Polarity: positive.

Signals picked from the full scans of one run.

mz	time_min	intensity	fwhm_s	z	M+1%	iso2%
177.049	4.47	4.3e1	4	-	-	-
144.044	4.52	7.9e1	3	-	-	-
291.097	4.53	1.5e2	4	-	-	-
741.220	4.53	6.2e1	5	-	-	-
564.353	4.53	4.6e1	3	-	-	-
183.138	4.54	5.0e1	3	-	-	-
239.126	4.54	4.3e1	4	-	-	-
441.115	4.55	1.5e2	3	1	21	-
165.127	4.55	1.2e2	4	1	13	-
189.127	4.55	9.6e1	4	1	20	-
411.155	4.55	7.4e1	4	-	-	-
149.096	4.55	5.5e1	4	-	-	-
107.084	4.55	5.3e1	4	-	-	-
167.104	4.55	4.7e1	3	-	-	-
123.079	4.56	5.7e1	3	-	-	-
336.142	4.56	5.6e1	5	-	-	-
151.075	4.56	5.2e1	4	-	-	-
223.129	4.56	3.9e1	4	-	-	-
1211.250	4.60	1.3e2	3	1	55	39
1157.329	4.60	1.0e2	3	-	-	-
287.051	4.60	9.6e1	4	-	-	-
1064.177	4.60	9.4e1	4	-	-	-
601.150	4.60	5.3e1	4	-	-	-
1181.292	4.60	5.1e1	4	-	-	-
674.111	4.61	1.5e2	4	1	37	19
528.052	4.61	1.4e2	4	-	-	-
1210.241	4.61	9.6e1	3	-	-	-
1181.303	4.61	6.5e1	4	-	-	-
725.223	4.61	5.6e1	4	-	-	-
1066.196	4.61	4.1e1	3	-	-	-
530.065	4.61	3.9e1	4	-	-	-
569.084	4.62	7.0e1	4	-	-	-
141.959	4.62	6.8e1	28	-	-	-
961.384	4.63	6.8e1	5	-	-	-
207.138	4.64	6.4e1	5	-	-	-
538.218	4.65	5.8e1	5	1	51	-
111.018	4.65	5.3e1	54	-	-	-
387.196	4.65	3.7e1	4	-	-	-
311.124	4.66	8.0e1	2	-	-	-
323.125	4.66	6.0e1	4	-	-	-
